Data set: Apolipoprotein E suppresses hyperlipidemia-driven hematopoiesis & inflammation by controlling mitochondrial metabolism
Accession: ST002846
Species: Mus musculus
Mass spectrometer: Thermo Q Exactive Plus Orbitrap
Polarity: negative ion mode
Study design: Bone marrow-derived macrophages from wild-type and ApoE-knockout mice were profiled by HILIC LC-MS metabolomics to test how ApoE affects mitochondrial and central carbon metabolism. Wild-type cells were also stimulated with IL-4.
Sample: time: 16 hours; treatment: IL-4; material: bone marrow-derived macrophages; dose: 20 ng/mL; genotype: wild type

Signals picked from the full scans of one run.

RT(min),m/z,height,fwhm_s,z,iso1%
13.84,196.9764,3.8e5,10,-,-
13.84,402.9957,3.6e5,20,1,11
13.84,324.0835,3.1e5,19,1,13
13.84,304.5532,1.7e5,8,-,-
13.84,220.0328,1.2e5,17,-,-
13.84,340.0576,1.0e5,17,-,-
13.84,425.1469,8.8e4,12,-,-
13.84,119.0308,7.5e4,25,-,-
13.84,610.1172,7.2e4,8,-,-
13.84,122.0248,6.7e4,8,-,-
13.84,61.0202,5.8e4,14,-,-
13.84,133.0092,5.1e4,12,-,-
13.84,406.0867,4.9e4,17,-,-
13.84,320.0580,4.8e4,14,-,-
13.87,323.0786,1.0e5,17,-,-
13.87,135.0203,7.9e4,10,-,-
13.93,78.9594,3.7e5,38,-,-
13.93,125.9003,1.4e5,31,-,-
13.93,141.0796,1.4e5,34,-,-
13.93,367.0467,5.1e4,7,-,-
13.96,140.8440,1.3e5,27,-,-
13.96,140.9713,1.1e5,22,-,-
13.96,604.0717,9.8e4,10,-,-
13.99,141.0115,2.8e5,63,-,-
13.99,141.1917,2.4e5,14,-,-
13.99,119.1705,6.7e4,14,-,-
13.99,156.9844,5.1e4,83,-,-
14.04,116.9287,8.0e5,49,-,-
14.04,289.9951,7.2e4,12,-,-
14.04,89.1122,5.5e4,64,-,-
14.07,135.0203,9.3e4,32,-,-
14.07,140.2411,6.5e4,12,-,-
14.07,141.7996,6.2e4,19,-,-
14.13,319.0084,1.2e5,103,-,-
14.15,141.0361,6.2e4,81,-,-
14.15,354.9851,5.9e4,43,-,-
14.18,597.1734,2.1e5,12,1,23
14.18,298.0827,1.7e5,14,2,26
14.18,256.9614,1.2e5,103,-,-
14.21,261.0617,4.6e5,10,1,14
14.21,92.9281,1.8e5,43,-,-
14.21,464.0987,1.7e5,10,-,-
14.21,140.9989,6.4e4,10,-,-
14.21,170.0464,5.5e4,83,-,-
14.30,289.0102,1.5e5,9,-,-
14.30,579.0289,1.3e5,9,-,-
14.30,300.0014,9.0e4,10,-,-
14.30,425.0815,4.9e4,10,-,-
14.33,69.0095,5.6e5,138,-,-
14.33,310.9024,1.4e5,39,-,-
14.33,254.9614,6.3e4,61,-,-
14.35,395.5497,1.6e5,15,2,30
14.35,251.9807,1.2e5,44,-,-
14.35,402.0117,1.1e5,22,-,-
14.38,141.0811,1.3e5,31,-,-
14.41,141.0120,2.3e5,40,-,-
14.41,328.9594,1.9e5,43,-,-
14.41,140.9548,1.1e5,36,-,-
14.41,233.9244,9.3e4,48,-,-
14.41,122.0249,8.6e4,57,-,-
14.41,310.9569,4.7e4,36,-,-
14.44,370.8695,4.9e4,33,-,-
14.47,250.9818,1.3e6,46,-,-
14.47,330.9564,1.1e5,38,-,-
14.47,278.0007,6.1e4,26,-,-
14.50,286.9122,1.0e6,43,-,-
14.50,288.9092,4.1e5,43,-,-
14.50,287.9117,1.4e5,43,-,-
14.50,364.8900,1.1e5,37,-,-
14.50,119.0308,8.1e4,66,-,-
14.50,289.9087,7.1e4,37,-,-
14.50,346.8795,6.0e4,39,-,-
14.50,241.0598,6.0e4,27,-,-
14.53,272.8834,1.2e5,34,-,-
14.53,154.9954,1.0e5,64,-,-
14.53,229.0598,7.5e4,25,-,-
14.55,116.9287,7.6e5,32,-,-
14.55,135.8949,1.4e5,22,-,-
14.55,295.0102,1.4e5,10,-,-
14.55,442.0179,1.2e5,18,-,-
14.55,207.0300,1.1e5,8,-,-
14.55,236.9926,9.0e4,27,-,-
14.55,131.0777,4.9e4,20,-,-
14.58,293.4861,1.2e6,22,2,23
14.58,263.4755,1.2e6,22,2,24
14.58,426.0229,1.0e6,22,1,10
14.58,527.9710,7.1e5,23,-,-
14.58,147.0301,5.1e5,22,1,9
14.58,587.9808,5.0e5,22,1,30
14.58,136.8918,4.4e5,18,-,-
14.58,516.9735,3.6e5,17,2,50
14.58,189.0408,3.4e5,17,-,-
14.58,175.0250,3.2e5,15,-,-
14.58,301.4751,3.0e5,18,-,-
14.58,543.9444,2.9e5,25,1,15
14.58,247.0461,2.9e5,8,-,-
14.58,213.0859,2.6e5,24,-,-
14.58,205.0356,2.2e5,15,-,-
14.58,163.0251,2.2e5,18,-,-
14.58,294.4847,2.0e5,17,-,-
14.58,261.0617,1.8e5,10,-,-
14.58,191.0108,1.7e5,15,-,-
14.58,264.4739,1.3e5,22,-,-
14.58,227.0707,1.3e5,27,-,-
14.58,609.9639,1.3e5,18,-,-
14.58,191.2951,1.2e5,12,-,-
14.58,207.0148,1.0e5,12,-,-
14.58,546.9435,9.2e4,18,-,-
14.58,549.9526,9.2e4,22,-,-
14.58,190.7438,8.4e4,10,-,-
14.58,625.9398,8.1e4,22,-,-
14.58,174.0410,7.6e4,17,-,-
14.58,565.9279,7.1e4,23,-,-
14.58,528.4653,6.7e4,15,-,-
14.58,321.5087,6.6e4,28,-,-
14.58,603.9582,6.4e4,20,-,-
14.58,281.4639,6.4e4,22,-,-
14.58,132.0798,5.5e4,20,-,-
14.58,329.5209,5.1e4,15,-,-
14.58,158.9250,4.9e4,12,-,-
14.61,78.9594,8.8e5,22,-,-
14.61,252.4909,7.9e5,22,-,-
14.61,111.0089,7.0e5,13,1,5
14.61,311.4696,3.5e5,22,2,34
14.61,129.0196,2.4e5,18,-,-
14.61,145.0145,2.0e5,20,-,-
14.61,350.4585,1.7e5,20,2,45
14.61,161.0094,1.5e5,17,-,-
14.61,277.0569,1.4e5,13,-,-
14.61,277.5693,1.3e5,12,-,-
14.61,149.0093,1.2e5,17,-,-
14.61,535.9530,1.0e5,20,2,41
14.61,252.9927,9.9e4,17,-,-
14.61,263.0411,9.4e4,15,-,-
14.61,204.9990,7.4e4,8,-,-
14.61,235.0460,7.0e4,17,-,-
14.61,219.0513,7.0e4,13,-,-
14.61,235.9739,6.4e4,23,-,-
14.61,423.0308,6.4e4,25,-,-
14.61,258.1824,6.2e4,20,-,-
14.61,133.0197,5.3e4,17,-,-
14.61,538.9556,5.2e4,23,-,-
14.61,220.9960,5.1e4,25,-,-
14.61,177.0044,5.0e4,8,-,-
14.61,193.0356,5.0e4,12,-,-
14.61,249.0255,4.7e4,10,-,-
14.64,556.1474,1.4e5,12,-,-
14.66,231.0148,1.8e5,10,-,-
14.66,173.0090,1.4e5,13,-,-
14.66,132.9005,6.7e4,18,-,-
14.66,187.0251,6.6e4,15,-,-
14.66,125.0246,6.3e4,15,-,-
14.66,190.9498,5.4e4,12,-,-
14.69,140.9720,7.4e4,54,-,-
14.69,190.9204,6.5e4,13,-,-
14.69,196.9034,6.3e4,25,-,-
14.69,205.0719,5.6e4,23,-,-
14.72,194.9061,1.2e6,22,-,-
14.72,742.0727,2.7e5,10,1,34
14.72,195.9061,1.8e5,23,-,-
14.72,528.9746,7.5e4,22,-,-
14.72,255.1077,6.6e4,20,-,-
14.72,301.9767,4.9e4,20,-,-
14.72,137.8921,4.9e4,20,-,-
14.75,211.9314,2.2e5,52,1,16
14.75,212.9287,1.5e5,30,-,-
14.75,140.9548,8.6e4,22,-,-
14.75,192.9117,7.2e4,22,-,-
14.78,209.9344,6.2e5,17,-,-
14.78,318.5124,1.4e5,10,-,-
14.78,235.9537,1.3e5,20,-,-
14.78,281.0308,7.1e4,12,-,-
14.78,155.2028,6.7e4,40,-,-
14.80,286.9122,9.7e5,13,-,-
14.80,288.9092,4.1e5,15,-,-
14.80,287.9118,1.4e5,13,-,-
14.80,140.8444,9.0e4,12,-,-
14.80,345.5579,6.8e4,7,2,63
14.80,289.9087,6.4e4,13,-,-
14.83,250.9819,1.2e6,15,-,-
14.83,134.0474,6.6e5,45,-,-
14.83,268.9015,1.5e5,13,-,-
14.83,364.8902,1.3e5,12,-,-
14.83,125.9004,1.3e5,37,-,-
14.83,330.9564,8.5e4,10,-,-
14.83,270.8986,7.4e4,15,-,-
14.83,366.8867,5.4e4,8,-,-
14.86,328.9594,1.3e5,10,-,-
14.86,251.9808,1.1e5,15,-,-
14.86,135.0203,7.5e4,18,-,-
14.86,253.9779,5.8e4,7,-,-
14.86,346.8793,5.1e4,8,-,-
14.89,227.1016,4.3e5,28,1,12
14.89,243.0755,1.6e5,30,-,-
14.89,145.0922,1.1e5,15,-,-
14.89,203.0568,7.4e4,37,-,-
14.89,309.1030,5.3e4,33,-,-
14.91,154.8005,6.6e4,55,-,-
14.91,119.0315,6.5e4,22,-,-
14.91,118.8994,5.9e4,27,-,-
14.91,554.1250,5.3e4,10,-,-
14.91,88.9370,5.2e4,66,-,-
14.94,241.0864,3.6e5,25,-,-
14.94,145.0928,1.1e5,23,-,-
14.94,146.0956,9.3e4,27,-,-
14.94,154.9962,9.0e4,47,-,-
14.94,145.1033,7.9e4,18,-,-
14.94,588.5347,7.7e4,12,-,-
14.94,191.2949,6.3e4,8,-,-
14.94,205.0145,5.4e4,7,-,-
14.94,145.0337,5.1e4,20,-,-
14.97,569.5544,1.7e5,12,2,51
14.97,88.9884,1.5e5,12,-,-
14.97,324.0424,1.2e5,10,-,-
14.97,275.0263,5.9e4,13,-,-
15.00,306.0672,7.5e5,10,2,24
15.00,633.1305,6.3e5,10,1,23
15.00,174.9543,4.7e5,12,-,-
15.00,111.0089,4.4e5,10,-,-
15.00,112.0406,4.3e5,13,-,-
15.00,190.0183,3.6e5,12,-,-
15.00,257.0157,2.7e5,10,-,-
15.00,221.0308,2.3e5,10,-,-
15.00,198.9908,1.9e5,8,-,-
15.00,67.9068,1.5e5,10,-,-
15.00,316.0613,1.4e5,12,-,-
15.00,197.9941,1.2e5,12,-,-
15.00,173.0092,1.2e5,10,-,-
15.00,263.0411,9.9e4,7,-,-
15.00,118.9988,9.0e4,12,-,-
15.00,233.0306,7.1e4,10,-,-
15.00,155.9472,5.0e4,32,-,-
15.02,649.1039,4.0e5,10,1,21
15.02,67.9078,2.8e5,8,-,-
15.02,175.0251,1.6e5,13,-,-
15.02,205.0356,1.5e5,10,-,-
15.02,655.1122,1.1e5,13,-,-
15.02,671.0862,1.1e5,12,-,-
15.02,149.0094,1.1e5,13,-,-
15.02,580.5475,7.2e4,15,-,-
15.02,283.1334,6.1e4,25,-,-
15.02,343.0531,5.6e4,13,-,-
15.02,190.9211,5.4e4,8,-,-
15.02,333.0290,5.4e4,13,-,-
15.05,159.1141,1.5e5,22,-,-
15.05,277.0964,7.4e4,62,-,-
15.05,119.0308,7.3e4,35,-,-
15.05,336.8991,6.7e4,140,-,-
15.05,380.0162,5.6e4,17,-,-
15.05,267.0545,5.3e4,22,-,-
15.11,388.5416,1.3e5,12,-,-
15.11,319.0640,9.2e4,15,-,-
15.16,158.9255,9.3e4,10,-,-
15.22,517.1564,4.8e4,8,-,-
15.28,535.0849,4.9e5,10,2,39
15.28,546.0758,1.0e5,12,2,36
15.28,140.8444,6.7e4,14,-,-
15.28,554.0638,6.7e4,8,-,-
15.28,140.9732,5.4e4,14,-,-
15.31,386.0959,5.0e5,12,2,31
15.31,141.0114,1.6e5,46,-,-
15.33,119.0308,8.0e4,25,-,-
15.33,397.0872,5.7e4,10,-,-
15.33,465.9832,5.5e4,10,-,-
15.36,333.0833,1.6e5,12,-,-
15.36,252.9993,1.2e5,10,-,-
15.36,154.9956,9.9e4,51,-,-
15.36,140.9545,7.2e4,46,-,-
15.39,116.9287,8.1e5,47,-,-
15.39,504.9438,2.8e5,17,1,10
15.39,307.1516,2.4e5,22,-,-
15.39,421.5876,6.2e4,7,-,-
15.42,134.8949,1.2e6,27,-,-
15.42,402.9958,8.7e5,15,1,10
15.42,78.9594,8.0e5,17,-,-
15.42,240.9773,5.1e5,15,-,-
15.42,362.0853,3.9e5,10,2,28
15.42,281.9726,3.9e5,15,2,25
15.42,251.9620,2.9e5,14,2,19
15.42,520.9173,1.5e5,15,-,-
15.42,564.9540,1.4e5,12,1,23
15.42,289.9614,9.8e4,15,-,-
15.42,282.9712,6.7e4,10,-,-
15.42,299.9558,5.7e4,14,-,-
15.42,526.9254,5.3e4,14,-,-
15.42,493.9467,4.9e4,8,-,-
15.50,278.0109,6.4e4,31,-,-
15.53,122.0249,8.3e4,44,-,-
15.53,373.1024,4.9e4,66,-,-
15.56,65.0145,1.1e6,39,-,-
15.56,125.9004,1.3e5,37,-,-
15.59,141.0804,7.2e4,39,-,-
15.59,76.9703,6.3e4,146,-,-
15.73,125.9003,1.0e5,12,-,-
15.82,89.0236,1.5e5,23,-,-
15.82,154.9959,9.1e4,39,-,-
15.85,140.9731,4.8e4,14,-,-
15.90,481.9780,3.4e5,17,1,9
15.90,281.4805,1.8e5,16,2,25
15.90,125.9002,9.5e4,10,-,-
15.93,402.0117,1.4e5,16,-,-
15.93,240.4852,7.9e4,14,-,-
15.93,503.9600,5.7e4,12,-,-
15.99,134.8949,6.4e5,7,-,-
15.99,334.9961,8.6e4,12,-,-
15.99,60.0198,5.2e4,16,-,-
16.05,338.9895,2.3e5,42,-,-
16.05,141.0118,1.4e5,65,-,-
16.05,125.9002,1.1e5,17,-,-
16.05,154.9957,1.0e5,24,-,-
16.05,119.0308,7.3e4,106,-,-
16.08,122.0248,8.4e4,12,-,-
16.08,141.0246,6.5e4,56,-,-
16.08,141.0809,6.3e4,12,-,-
16.11,89.0276,4.9e4,49,-,-
16.17,598.1839,1.9e5,12,2,60
16.19,116.9287,7.9e5,64,-,-
16.19,61.0202,5.1e4,19,-,-
16.22,521.9840,3.4e5,12,1,12
16.22,301.4837,1.6e5,14,2,27
16.22,141.1915,1.5e5,10,-,-
16.22,442.0180,1.3e5,16,-,-
16.22,155.2029,9.6e4,14,-,-
16.22,271.4730,9.0e4,16,-,-
16.22,119.1703,7.8e4,14,-,-
16.22,89.1122,6.5e4,12,-,-
16.22,154.8004,6.2e4,21,-,-
16.22,60.0199,5.1e4,12,-,-
16.22,543.9655,4.9e4,17,-,-
16.25,140.8442,1.0e5,10,-,-
16.25,154.8027,6.2e4,10,-,-
16.31,134.8949,6.7e5,28,-,-
16.31,125.9003,1.1e5,21,-,-
16.31,140.9728,4.7e4,16,-,-
16.40,130.9575,1.0e6,40,-,-
16.40,141.0117,1.4e5,82,-,-
16.51,65.0145,1.2e6,101,-,-
16.51,141.0127,1.4e5,21,-,-
16.51,544.6807,1.2e5,12,2,54
16.51,154.9966,9.6e4,26,-,-
16.51,574.6935,8.2e4,12,-,-
16.51,76.9703,6.5e4,28,-,-
16.54,122.0249,7.5e4,38,-,-
16.60,323.1465,1.4e5,23,-,-
16.63,154.9956,1.1e5,57,-,-
16.63,140.9557,5.6e4,59,-,-
16.69,311.9019,5.2e4,73,-,-
16.72,292.8916,7.0e4,97,-,-
16.72,76.9702,5.5e4,12,-,-
16.83,125.9003,1.1e5,28,-,-
16.86,310.9025,2.5e5,96,-,-
16.86,370.8696,8.1e4,76,-,-
16.86,122.0248,7.9e4,16,-,-
16.95,310.9570,6.6e4,76,-,-
16.95,140.8443,6.0e4,24,-,-
16.97,198.9089,7.7e4,12,-,-
17.00,116.9287,7.5e5,16,-,-
17.00,154.9957,9.8e4,17,-,-
17.00,141.0629,5.3e4,59,-,-
17.03,76.9703,7.0e4,63,-,-
17.18,140.8421,7.8e4,21,-,-
17.21,125.9003,1.3e5,21,-,-
17.24,130.9575,9.9e5,80,-,-
17.24,133.0145,9.3e5,18,-,-
17.24,119.0315,6.8e4,40,-,-
17.27,134.8949,8.2e5,54,-,-
17.27,116.9287,7.7e5,26,-,-
17.27,625.7102,8.1e4,9,-,-
17.27,141.0624,5.1e4,38,-,-
17.29,141.0115,1.3e5,47,-,-
17.29,154.9956,1.0e5,45,-,-
17.29,328.0628,6.1e4,38,-,-
17.32,125.9003,1.6e5,28,-,-
17.35,61.0204,4.7e4,26,-,-
17.38,273.0568,9.1e4,58,-,-
17.38,329.0649,5.4e4,37,-,-
17.41,327.0679,1.1e5,38,-,-
17.47,303.0675,7.3e4,38,-,-
17.47,309.1017,7.0e4,38,-,-
17.47,278.0107,5.4e4,26,-,-
17.47,344.0757,4.8e4,44,-,-
17.50,342.0788,1.4e5,45,-,-
17.53,315.0678,5.0e4,51,-,-
17.59,300.0680,1.5e5,42,-,-
17.61,302.0653,6.0e4,40,-,-
17.64,398.1053,1.7e5,45,1,24
17.67,65.0145,1.0e6,9,-,-
17.67,267.0546,5.4e4,42,-,-
17.67,314.0837,5.1e4,44,-,-
17.70,122.0248,7.4e4,16,-,-
17.76,140.9552,5.2e4,47,-,-
17.79,133.0145,8.9e5,24,-,-
17.79,134.8949,8.3e5,9,-,-
17.82,65.0145,9.6e5,12,-,-
17.85,98.9668,6.9e5,182,-,-
17.88,125.9003,1.3e5,19,-,-
17.88,140.8419,6.5e4,38,-,-
17.88,76.9703,6.3e4,26,-,-
17.91,141.0118,1.2e5,66,-,-
17.91,154.9958,1.1e5,35,-,-
